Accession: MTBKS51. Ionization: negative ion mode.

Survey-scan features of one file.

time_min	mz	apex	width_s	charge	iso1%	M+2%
1.69	360.025	1.7e3	26	-	-	-
1.69	1130.026	5.0e2	9	1	57	59
1.69	717.067	3.3e2	9	1	27	30
1.69	437.991	3.3e2	9	1	19	22
1.69	116.021	1.1e2	9	-	-	-
1.69	248.852	9.2e1	13	-	-	-
1.69	359.236	9.1e1	5	-	-	-
1.69	637.110	7.4e1	8	-	-	-
1.70	359.029	1.9e3	25	-	-	-
1.70	358.480	1.4e3	10	-	-	-
1.70	358.605	1.1e3	8	-	-	-
1.70	769.977	7.9e2	11	1	31	26
1.70	259.018	2.4e2	10	-	-	-
1.70	274.996	1.5e2	11	-	-	-
1.71	741.029	2.8e2	11	1	27	-
1.71	1129.022	2.7e2	6	-	-	-
1.71	739.049	2.4e2	13	1	32	-
1.71	690.022	2.2e2	12	1	31	-
1.71	161.990	1.7e2	12	1	8	-
1.71	526.956	1.2e2	7	-	-	-
1.71	1100.067	7.1e1	7	-	-	-
1.72	1134.014	1.1e2	4	-	-	-
1.72	767.981	6.6e1	9	-	-	-
1.87	763.219	1.8e2	3	1	27	18
1.89	611.147	1.0e3	4	1	27	17
1.89	664.061	9.8e1	4	-	-	-
1.89	665.066	9.9e1	5	-	-	-
1.90	513.151	1.5e2	5	1	26	-
1.96	645.193	1.2e2	4	1	25	-
1.97	515.168	9.0e1	4	-	-	-
1.98	763.220	2.1e2	3	-	-	-
2.01	647.209	1.0e2	4	-	-	-
2.06	685.187	8.3e1	5	-	-	-
2.10	645.197	1.3e2	3	1	20	-
2.18	340.133	1.1e2	3	-	-	-
2.23	500.151	1.3e2	3	-	-	-
2.29	374.047	3.6e2	4	-	-	-
2.30	373.051	4.1e2	3	-	-	-
2.32	536.118	5.6e2	3	1	24	-
2.37	538.128	1.8e2	4	-	-	-
2.38	418.087	8.3e1	2	-	-	-
2.39	464.079	1.6e2	3	-	-	-
2.40	481.063	2.2e2	3	-	-	-
2.41	224.059	3.3e2	3	-	-	-
2.41	163.044	7.6e1	3	-	-	-
2.43	208.066	2.0e2	2	1	11	-
2.44	341.096	4.6e2	3	1	17	11
2.45	303.079	1.8e2	3	-	-	-
2.56	164.075	8.2e1	3	-	-	-
2.58	477.037	1.4e2	4	-	-	-
2.59	406.029	1.8e3	3	-	-	-
2.59	408.035	4.0e2	3	1	17	-
2.59	422.031	3.7e2	4	1	14	20
2.59	407.041	3.7e2	3	-	-	-
2.59	463.056	2.3e2	4	-	-	-
2.59	479.048	1.5e2	4	-	-	-
2.67	315.073	9.1e1	3	-	-	-
2.68	374.064	3.2e2	4	-	-	-
2.77	138.059	9.3e1	3	1	8	-
2.83	404.018	1.4e2	5	-	-	-
2.83	572.092	1.1e2	2	-	-	-
2.84	404.009	1.3e2	3	-	-	-
2.86	197.050	6.9e1	3	-	-	-
2.87	478.092	1.1e3	3	1	23	19
2.88	353.105	8.0e1	2	-	-	-
2.91	385.121	7.4e1	3	-	-	-
2.92	593.177	7.9e1	3	-	-	-
2.94	432.109	8.8e1	3	-	-	-
2.94	447.123	8.1e1	4	-	-	-
2.97	727.198	3.2e2	3	1	36	-
2.98	386.063	2.5e2	3	-	-	-
3.15	508.104	2.9e2	3	-	-	-
3.16	323.135	1.2e3	3	-	-	-
3.16	324.144	2.3e2	3	-	-	-
3.16	422.059	1.0e2	3	-	-	-
3.16	701.202	6.8e1	2	-	-	-
3.21	285.065	8.0e2	3	1	17	4
3.21	286.073	1.3e2	3	-	-	-
3.21	429.993	8.2e1	3	-	-	-
3.22	203.087	6.9e1	3	-	-	-
3.27	267.093	9.9e1	2	-	-	-
3.31	551.184	2.2e2	4	1	37	-
3.32	343.073	1.1e2	2	-	-	-
3.38	591.028	3.3e2	2	-	-	-
3.39	494.110	2.1e3	3	-	-	-
3.39	496.114	1.8e2	3	-	-	-
3.39	985.231	1.6e2	3	-	-	-
3.39	994.097	9.1e1	3	-	-	-
3.39	962.164	8.3e1	4	-	-	-
3.40	428.112	2.3e2	3	-	-	-
3.40	995.078	1.0e2	3	-	-	-
3.40	860.218	8.4e1	3	-	-	-
3.40	964.145	8.0e1	3	-	-	-
3.41	447.020	4.6e3	2	-	-	-
3.41	940.172	5.1e2	3	1	39	-
3.41	450.059	4.0e2	4	-	-	-
3.41	1444.162	9.2e1	3	-	-	-
3.41	259.017	7.7e1	4	-	-	-
3.42	448.053	3.0e3	2	-	-	-
3.42	447.562	1.5e3	2	-	-	-
3.42	447.699	1.4e3	2	-	-	-
3.42	815.165	5.8e2	3	1	42	26
3.42	948.037	4.4e2	3	1	47	-
3.42	479.052	3.5e2	4	1	25	-
3.42	388.083	2.3e2	3	1	21	14
3.42	545.986	2.1e2	3	-	-	-
3.42	896.125	1.9e2	3	1	73	33
3.42	917.109	1.9e2	3	-	-	-
3.42	463.060	1.5e2	6	1	34	26
3.42	448.399	1.1e2	3	-	-	-
3.42	1397.116	1.1e2	2	-	-	-
3.42	927.123	9.5e1	3	-	-	-
3.42	290.988	8.6e1	5	-	-	-
3.42	445.043	7.1e1	4	-	-	-
3.42	818.158	6.6e1	3	-	-	-
3.43	919.099	1.9e2	3	-	-	-
3.43	463.054	1.6e2	4	1	31	-
3.43	933.074	1.1e2	3	-	-	-
3.43	865.172	4.2e2	3	1	41	-
3.43	918.094	1.7e2	4	-	-	-
3.43	452.055	7.1e1	6	-	-	-
3.44	417.103	1.8e3	2	-	-	-
3.44	223.065	4.3e2	3	1	10	-
3.44	418.115	4.1e2	3	-	-	-
3.44	451.061	3.3e2	7	-	-	-
3.44	385.119	1.5e2	4	-	-	-
3.44	471.032	7.2e1	3	-	-	-
3.45	470.026	9.0e1	3	-	-	-
3.48	901.277	1.3e2	3	-	-	-
3.54	388.081	3.4e2	4	-	-	-
3.56	755.211	2.2e2	3	-	-	-
3.58	455.102	7.5e1	6	-	-	-
3.69	683.265	7.9e1	2	-	-	-
3.70	247.067	7.3e1	4	-	-	-
3.70	508.105	2.6e2	3	1	21	19
3.74	771.207	8.4e2	3	1	39	9
3.75	739.215	5.7e3	3	1	35	10
3.75	838.147	2.9e2	3	1	70	-
3.75	792.130	1.1e2	3	1	74	-
3.75	802.220	8.6e1	4	-	-	-
3.75	742.237	1.4e2	3	1	20	-
3.81	434.070	7.8e1	4	-	-	-
3.84	385.098	3.9e3	2	-	-	-
3.84	386.121	1.7e3	3	-	-	-
3.84	223.062	1.2e3	4	-	-	-
3.84	824.156	9.9e2	4	1	49	17
3.84	247.065	6.8e2	4	1	16	-
3.84	1210.286	5.6e2	3	1	89	48
3.84	871.172	4.5e2	2	1	44	-
3.84	387.131	4.3e2	4	-	-	-
3.84	190.030	3.7e2	3	-	-	-
3.84	771.239	3.6e2	2	1	33	-
3.84	531.050	3.2e2	4	-	-	-
3.84	206.061	3.0e2	3	-	-	-
3.84	325.100	2.4e2	3	1	15	-
3.84	224.072	2.1e2	3	-	-	-
3.84	385.592	2.0e2	2	-	-	-
3.84	1596.416	1.5e2	2	-	-	-
3.84	795.203	1.3e2	3	1	38	-
3.84	532.045	9.0e1	5	-	-	-
3.84	874.173	8.9e1	3	-	-	-
3.84	875.173	8.8e1	3	-	-	-
3.84	870.170	8.0e1	3	-	-	-
3.84	483.099	7.5e1	2	-	-	-
3.84	427.113	7.2e1	3	-	-	-
3.84	400.104	6.8e1	4	-	-	-
3.85	205.049	1.4e3	3	-	-	-
3.85	551.185	2.8e2	5	1	32	-
3.85	265.078	2.4e2	4	-	-	-
3.85	164.051	2.1e2	3	-	-	-
3.85	769.229	1.5e2	4	1	48	-
3.85	295.088	1.1e2	3	-	-	-
3.85	607.174	8.7e1	3	-	-	-
3.85	860.132	7.0e1	2	-	-	-
3.86	530.044	4.9e2	4	-	-	-
3.86	179.072	6.9e1	3	-	-	-
3.88	593.158	2.4e2	4	-	-	-
3.89	431.197	1.4e2	3	-	-	-
3.90	755.213	5.1e2	3	1	35	-
3.90	232.077	2.5e2	3	-	-	-
3.91	231.066	1.1e3	2	-	-	-
3.91	233.075	1.3e2	3	-	-	-
3.94	478.065	1.9e3	3	-	-	-
3.94	479.069	1.5e3	3	-	-	-
3.94	509.063	3.6e2	4	1	23	27
3.94	575.988	2.9e2	3	1	30	-
3.94	493.066	2.3e2	4	1	30	21
3.94	873.173	2.1e2	4	-	-	-
3.94	955.147	1.4e2	3	-	-	-
3.94	875.176	1.4e2	4	1	36	-
3.94	1008.058	1.4e2	2	-	-	-
3.95	481.067	4.9e2	5	1	26	18
3.95	506.126	2.7e2	3	-	-	-
3.96	522.131	1.0e2	3	-	-	-
3.96	389.134	9.5e1	3	-	-	-
3.96	551.186	7.4e1	5	-	-	-
3.97	577.162	2.1e2	3	1	28	-
3.97	247.066	9.8e1	5	-	-	-
3.97	785.216	8.6e1	3	1	49	-
3.98	385.116	1.4e3	4	1	26	-
3.98	205.054	3.4e2	3	-	-	-
3.98	223.066	3.2e2	3	-	-	-
3.98	484.041	1.7e2	4	-	-	-
3.98	1233.298	8.7e1	3	-	-	-
3.99	755.209	5.0e3	3	1	34	10
3.99	609.155	2.1e2	3	1	34	-
3.99	808.125	1.7e2	3	-	-	-
3.99	854.149	1.4e2	3	-	-	-
3.99	853.185	1.3e2	4	-	-	-
3.99	855.138	1.0e2	4	-	-	-
4.00	519.194	2.0e2	3	1	36	-
4.00	681.247	2.0e2	3	1	45	-
4.01	667.200	8.5e1	6	-	-	-
4.03	431.197	6.5e2	3	1	24	-
4.03	385.194	4.4e2	3	-	-	-
4.05	369.089	6.6e2	3	-	-	-
4.05	370.097	1.5e2	4	-	-	-
4.07	785.217	1.5e2	4	-	-	-
4.10	474.116	6.6e1	3	-	-	-
4.13	533.174	9.5e1	3	1	37	-
4.15	1341.357	4.1e2	4	1	70	33
4.15	648.168	3.4e2	4	2	69	-
4.15	593.159	1.8e2	3	1	36	-
4.16	825.254	2.7e2	3	1	45	-
4.18	369.090	3.2e2	3	-	-	-
4.18	352.110	1.1e2	3	1	26	-
4.19	460.137	2.3e2	3	-	-	-
4.19	172.102	6.7e1	3	-	-	-
4.19	130.091	9.0e1	4	-	-	-
4.20	513.216	2.4e2	3	-	-	-
4.27	593.154	2.2e3	4	1	33	9
4.28	322.101	1.9e2	3	-	-	-
4.29	420.043	1.7e2	4	1	32	-
4.29	235.123	1.2e2	4	-	-	-
4.29	696.161	8.7e1	2	-	-	-
4.29	915.289	6.8e1	3	-	-	-
4.32	581.197	9.7e1	3	1	37	-
4.37	943.359	8.2e1	4	1	41	-
4.37	591.176	6.9e1	4	-	-	-
4.38	753.232	4.9e2	4	1	39	16
4.38	739.216	1.4e2	4	1	43	-
4.39	475.178	1.0e2	3	-	-	-
4.44	521.208	8.2e1	3	-	-	-
4.45	739.211	9.8e1	4	-	-	-
4.47	797.337	1.6e2	4	1	40	-
4.47	813.327	1.4e2	5	1	44	-
4.48	813.320	1.2e2	5	1	50	-
4.52	480.066	2.5e3	4	1	29	18
4.52	385.157	8.3e1	3	-	-	-
4.52	578.989	8.1e1	3	-	-	-
4.53	478.070	1.2e3	4	-	-	-
4.53	446.050	1.1e3	4	-	-	-
4.53	479.070	8.6e2	4	-	-	-
4.53	447.058	8.5e2	4	-	-	-
4.53	509.061	1.9e2	4	-	-	-
4.53	575.987	1.8e2	3	-	-	-
4.54	448.076	7.5e2	3	-	-	-
4.54	449.072	2.2e2	2	-	-	-
4.54	543.066	8.7e1	4	-	-	-
4.55	464.078	2.8e2	4	-	-	-
4.55	739.216	1.4e2	3	-	-	-
4.56	485.124	7.2e1	5	-	-	-
4.57	431.197	6.6e2	3	-	-	-
4.57	530.116	2.6e2	3	1	26	-
4.57	432.206	1.5e2	3	1	24	-
4.58	753.236	1.1e2	5	1	46	-
4.61	640.158	8.5e1	3	-	-	-
4.62	577.153	5.3e3	3	-	-	-
4.62	578.166	2.1e3	4	1	30	6
4.62	676.083	3.6e2	4	-	-	-
4.62	677.087	2.9e2	3	1	34	-
4.62	1155.337	1.8e2	2	-	-	-
4.62	675.130	9.2e1	4	-	-	-
4.66	385.122	7.2e1	4	-	-	-
4.67	565.199	3.7e2	3	-	-	-
4.69	607.175	8.0e1	4	-	-	-
4.70	521.210	2.3e2	3	-	-	-
4.70	329.147	1.8e2	3	-	-	-
4.70	359.156	9.7e1	3	-	-	-
4.70	620.125	8.6e1	3	-	-	-
4.72	781.301	1.6e2	3	1	42	-
4.74	771.242	7.7e1	3	-	-	-
4.78	717.279	7.3e1	7	-	-	-
4.80	533.170	2.1e2	4	1	21	-
4.80	463.151	2.7e2	3	-	-	-
4.80	562.071	2.4e2	3	-	-	-
4.81	389.133	9.3e1	4	1	30	-
4.83	753.237	1.2e2	5	1	29	-
4.89	395.017	7.5e1	3	-	-	-
4.90	732.068	2.8e3	4	1	61	22
4.90	339.077	1.3e3	3	1	19	5
4.90	224.070	8.4e2	4	-	-	-
4.90	703.118	6.9e2	4	1	34	12
4.90	1073.163	2.3e2	3	1	47	-
4.90	225.069	2.1e2	4	-	-	-
4.90	737.080	1.4e2	4	-	-	-
4.90	510.203	8.7e1	4	-	-	-
4.90	1057.194	7.9e1	3	-	-	-
4.90	166.066	7.5e1	4	-	-	-
4.91	677.140	3.0e3	4	1	35	25
4.91	164.046	8.9e2	4	-	-	-
4.91	133.017	7.9e2	4	-	-	-
4.91	223.422	6.7e2	3	-	-	-
4.91	730.061	5.2e2	5	-	-	-
4.91	439.002	5.0e2	5	1	31	11
4.91	208.041	4.7e2	4	-	-	-
4.91	179.074	4.4e2	4	-	-	-
4.91	223.520	3.7e2	3	-	-	-
4.91	701.134	3.5e2	4	-	-	-
4.91	115.006	3.4e2	4	1	5	-
4.91	222.059	2.3e2	5	-	-	-
4.91	517.142	2.2e2	4	-	-	-
4.91	149.027	1.9e2	5	1	10	-
4.91	401.131	1.7e2	5	1	25	-
4.91	561.129	1.5e2	4	-	-	-
4.91	728.077	1.4e2	4	1	54	-
4.91	711.150	1.3e2	3	1	32	-
4.91	649.190	1.3e2	4	-	-	-
4.91	807.318	1.0e2	5	-	-	-
4.91	163.044	1.0e2	4	-	-	-
4.91	338.075	9.9e1	4	-	-	-
4.91	239.064	9.7e1	3	-	-	-
4.91	309.108	9.5e1	3	-	-	-
4.91	665.141	8.7e1	4	1	37	-
4.91	695.160	8.7e1	3	-	-	-
4.91	147.049	8.4e1	4	-	-	-
4.91	209.048	8.1e1	4	-	-	-
4.91	178.068	7.4e1	8	-	-	-
4.91	116.932	7.0e1	36	-	-	-
4.91	748.069	7.0e1	3	1	70	-
4.91	180.081	6.8e1	5	-	-	-
4.92	427.107	4.9e2	5	1	27	-
4.92	731.066	4.3e2	5	-	-	-
4.92	165.056	1.6e2	4	-	-	-
4.92	445.120	1.3e2	2	-	-	-
4.92	1070.147	1.2e2	3	1	106	77
4.92	1041.202	6.8e1	4	1	59	-
4.93	456.007	1.2e2	3	-	-	-
4.94	484.001	3.1e2	6	1	24	9
4.94	456.013	1.4e2	5	-	-	-
4.94	422.003	8.4e1	4	-	-	-
4.94	395.013	8.1e1	5	-	-	-
4.96	467.171	6.8e1	4	-	-	-
4.96	351.163	6.7e1	5	-	-	-
4.98	439.007	1.4e2	4	-	-	-
4.99	421.996	8.5e1	2	-	-	-
5.00	701.117	1.2e2	4	-	-	-
5.07	357.141	1.8e2	3	-	-	-
5.07	519.190	1.1e2	3	-	-	-
5.11	207.034	1.1e2	3	-	-	-
5.13	469.212	1.0e2	5	-	-	-
5.26	677.137	8.8e1	13	-	-	-
5.27	501.167	7.6e1	4	-	-	-
5.29	789.235	2.4e2	6	1	42	16
5.29	561.017	1.6e2	3	1	26	-
5.30	462.086	3.3e3	3	-	-	-
5.30	478.092	1.2e3	5	1	23	21
5.30	463.101	9.6e2	4	-	-	-
5.30	464.096	8.6e2	4	1	19	9
5.31	623.167	1.7e2	4	-	-	-
5.32	781.297	7.5e1	6	1	43	-
5.35	821.330	1.5e2	3	1	46	19
5.36	837.328	1.2e2	4	-	-	-
5.43	500.166	8.4e1	4	-	-	-
5.44	591.173	2.6e3	4	1	33	8
5.44	736.101	1.8e2	4	1	40	15
5.44	690.092	9.7e1	4	-	-	-
5.45	691.105	1.3e2	4	1	37	-
5.45	693.114	7.1e1	4	-	-	-
5.49	269.052	1.4e2	5	1	15	-
5.67	225.119	6.7e1	5	-	-	-
5.73	521.338	6.9e1	5	-	-	-
5.73	508.104	3.5e2	4	1	19	19
5.73	492.110	2.9e2	6	1	19	-
5.75	492.114	2.3e2	6	1	24	-
5.76	591.174	2.2e3	5	1	33	10
5.76	736.102	2.3e2	5	1	31	16
5.76	691.102	1.1e2	5	1	26	53
5.76	367.110	1.1e2	4	-	-	-
5.77	223.067	8.6e1	5	-	-	-
5.78	807.317	4.1e2	5	1	46	-
5.78	763.326	7.3e1	5	-	-	-
5.95	519.322	1.2e2	4	1	35	-
5.98	591.182	8.6e1	6	-	-	-
6.00	474.103	7.6e1	6	-	-	-
6.00	480.115	2.7e2	7	-	-	-
6.00	873.282	9.3e1	3	-	-	-
6.00	1094.390	8.8e1	3	1	52	-
6.00	969.230	8.6e1	5	1	70	-
6.01	476.072	4.9e3	4	-	-	-
6.01	478.106	3.6e3	6	-	-	-
6.01	476.632	1.5e3	4	-	-	-
6.01	476.441	1.1e3	4	3	142	-
6.01	953.235	6.1e2	4	1	41	38
6.01	1006.150	5.5e2	5	1	47	39
6.01	479.124	4.8e2	7	-	-	-
6.01	556.075	2.9e2	5	1	22	-
6.01	975.213	2.1e2	5	1	47	83
6.01	998.295	1.6e2	5	1	47	45
6.01	1483.269	1.2e2	4	1	134	-
